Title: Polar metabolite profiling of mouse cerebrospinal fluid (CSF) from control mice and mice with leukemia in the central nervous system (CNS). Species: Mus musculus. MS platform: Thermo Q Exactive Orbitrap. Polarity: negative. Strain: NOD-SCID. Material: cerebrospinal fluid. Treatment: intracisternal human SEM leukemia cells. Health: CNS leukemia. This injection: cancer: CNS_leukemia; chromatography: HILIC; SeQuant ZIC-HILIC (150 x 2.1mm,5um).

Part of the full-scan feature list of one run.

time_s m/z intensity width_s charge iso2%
3 105.019 1.3e7 28 - -
41 105.019 1.3e7 21 - -
83 105.019 1.2e7 25 - -
90 105.019 1.2e7 5 - -
99 105.019 1.2e7 24 - -
99 94.981 6.1e6 21 - -
101 135.030 1.0e7 18 - -
104 298.943 9.3e7 7 1 5
106 311.169 1.3e7 13 1 7
107 297.153 1.9e7 13 - -
107 374.246 1.4e7 17 - -
107 425.004 9.4e6 3 - -
107 721.160 8.6e6 13 1 -
109 422.997 1.1e9 14 1 8
109 379.007 8.0e8 14 1 8
109 333.014 8.0e7 14 1 12
109 848.009 6.2e7 13 - -
109 242.013 5.5e7 14 1 -
109 306.986 4.4e7 14 1 2
109 332.006 1.0e7 14 - -
109 351.980 8.3e6 13 - -
109 347.035 7.8e6 12 - -
109 851.004 5.6e6 13 1 -
110 226.018 3.3e8 14 1 4
110 153.997 1.9e8 14 1 5
110 847.006 1.6e8 13 - -
110 849.005 3.9e7 13 1 -
110 454.969 1.4e7 14 - -
110 349.009 1.0e7 12 - -
110 152.989 7.7e6 16 - -
110 94.114 6.4e6 13 - -
110 422.967 6.3e6 14 - -
110 422.974 6.0e6 13 - -
110 378.982 5.4e6 14 - -
112 350.976 5.8e7 14 - -
112 265.029 1.1e7 14 - -
112 364.986 9.7e6 14 - -
114 293.176 9.8e6 11 1 -
114 274.003 7.2e6 8 - -
115 547.963 5.3e7 12 1 39
120 157.123 1.4e7 10 1 -
120 346.051 6.5e6 13 - -
120 171.139 6.0e6 13 - -
122 135.030 8.9e6 24 - -
125 161.036 1.8e7 5 - -
125 143.108 9.8e6 10 1 -
126 214.018 1.7e7 8 1 4
126 258.008 9.2e6 6 1 5
126 184.020 7.9e6 8 1 -
126 168.984 6.5e6 8 - -
128 129.092 1.1e7 8 1 -
130 207.059 1.2e7 10 1 -
130 348.103 1.1e7 5 1 3
133 153.023 1.0e7 5 - -
139 475.111 9.8e6 26 1 -
142 105.019 1.0e7 32 - -
142 135.030 8.6e6 21 - -
145 237.052 2.9e7 29 1 -
145 155.986 5.9e6 14 - -
147 135.057 2.6e8 32 - -
147 165.067 2.7e7 29 1 -
147 107.062 6.6e6 30 - -
147 151.051 5.7e6 29 1 -
149 136.060 2.2e7 30 1 -
149 121.041 2.0e7 19 1 -
149 461.042 1.5e7 24 1 3
149 149.036 1.4e7 27 - -
149 147.057 1.0e7 14 - -
149 94.981 6.4e6 70 - -
155 113.024 7.1e6 10 1 -
165 83.014 8.4e6 11 1 -
171 150.002 1.9e7 78 - -
171 122.007 1.4e7 65 - -
171 105.019 1.0e7 14 - -
171 180.988 8.1e6 83 - -
171 164.989 7.8e6 83 - -
171 149.998 7.5e6 85 - -
171 147.020 6.1e6 85 - -
173 170.002 5.5e6 14 - -
176 178.992 1.7e8 83 - -
177 148.994 1.0e8 85 - -
177 446.972 7.0e7 58 1 7
177 222.982 6.8e7 65 1 -
177 193.008 6.0e7 86 - -
177 120.999 3.1e7 81 - -
177 179.995 1.4e7 83 - -
179 100.041 1.1e7 11 1 -
183 227.020 9.7e6 14 1 -
190 121.030 1.1e7 19 - -
193 94.981 5.8e6 14 - -
197 105.019 8.0e6 5 - -
200 117.056 9.8e6 18 - -
200 94.981 5.4e6 5 - -
201 105.019 9.4e6 8 - -
205 135.030 1.9e7 21 - -
206 135.056 1.2e7 6 - -
206 89.024 9.4e6 11 1 -
206 117.019 8.5e6 11 1 -
207 381.971 9.7e6 25 1 9
208 166.999 7.2e6 19 - -
208 94.981 6.5e6 33 - -
211 124.991 1.3e7 6 - -
211 135.056 1.3e7 22 - -
211 110.991 6.3e6 11 - -
212 458.910 5.8e7 31 1 17
213 410.961 1.7e7 15 1 -
213 365.976 1.2e7 25 1 -
213 126.968 8.0e6 5 - -
213 123.056 5.9e6 13 - -
217 427.941 6.4e7 38 - -
217 338.958 1.6e7 40 - -
218 429.936 8.2e6 38 - -
219 110.991 1.2e7 5 - -
219 126.968 1.1e7 6 1 -
220 520.964 1.3e7 15 1 15
224 426.938 4.1e8 39 - -
224 428.933 5.3e7 38 - -
224 292.965 1.8e7 51 1 15
224 101.024 1.7e7 6 - -
224 111.009 1.5e7 6 - -
224 382.948 7.8e6 49 - -
225 126.968 1.2e7 16 - -
227 73.029 7.1e6 11 - -
228 129.019 1.6e8 11 1 -
228 184.961 7.7e7 59 1 -
228 154.963 3.5e7 62 - -
228 153.067 6.5e6 43 - -
230 110.991 2.2e7 6 - -
230 228.951 2.0e7 46 - -
232 99.009 1.9e7 11 - -
235 122.991 3.4e7 16 - -
235 186.957 7.1e6 51 - -
235 153.992 6.0e6 8 - -
236 117.019 1.1e7 14 - -
241 122.991 4.7e7 6 - -
241 139.989 1.3e7 14 - -
243 822.914 1.2e7 60 - -
243 126.968 1.1e7 33 - -
246 110.991 3.7e7 17 - -
247 139.989 1.5e7 6 - -
249 123.999 8.3e6 19 - -
251 124.994 1.2e7 122 - -
254 257.993 9.2e6 20 - -
255 153.992 1.0e7 21 - -
255 153.993 1.0e7 16 - -
258 110.991 4.4e7 11 - -
262 229.959 7.2e6 89 - -
263 152.989 2.3e8 120 - -
263 110.991 4.9e7 40 - -
265 277.975 7.6e6 98 - -
271 87.885 1.8e7 33 - -
271 153.992 1.1e7 13 - -
274 211.025 8.0e6 11 - -
276 217.987 7.2e6 89 - -
277 203.995 7.7e6 106 - -
277 257.873 5.7e6 29 - -
279 107.991 1.7e7 125 - -
281 261.973 6.0e6 17 - -
282 259.984 3.1e8 110 - -
282 139.989 2.4e7 38 - -
282 257.963 9.2e6 12 - -
285 197.977 8.1e6 24 - -
287 205.987 1.5e7 106 - -
289 170.995 1.2e7 113 - -
290 257.971 1.8e7 54 - -
290 199.010 1.7e7 105 - -
290 153.992 1.1e7 11 - -
290 204.979 6.7e6 108 - -
290 257.871 5.8e6 4 - -
290 394.757 5.5e6 4 - -
292 138.986 3.9e8 108 - -
292 350.976 3.3e8 111 1 -
292 200.018 2.4e7 111 - -
292 174.984 1.1e7 87 - -
292 199.983 9.9e6 105 - -
292 230.981 8.4e6 33 - -
293 196.979 9.0e7 78 - -
293 122.991 6.6e7 92 - -
293 139.989 2.5e7 8 - -
293 140.982 2.0e7 105 - -
293 105.019 1.0e7 67 - -
293 304.978 7.6e6 94 - -
295 123.994 6.0e6 109 - -
296 230.990 3.6e7 106 - -
296 231.990 2.7e7 107 - -
296 197.481 1.1e7 65 - -
298 242.982 1.7e7 105 - -
298 303.975 5.0e7 109 - -
298 139.989 2.4e7 8 - -
298 308.991 1.1e7 99 - -
298 153.992 9.1e6 11 - -
298 172.023 9.0e6 106 - -
298 245.982 6.5e6 4 - -
298 201.992 6.0e6 55 - -
301 257.982 2.9e9 111 1 9
301 231.983 2.6e7 105 - -
303 275.973 5.6e6 68 - -
304 352.981 5.8e6 61 - -
306 229.987 2.9e8 109 - -
306 275.980 6.6e7 108 - -
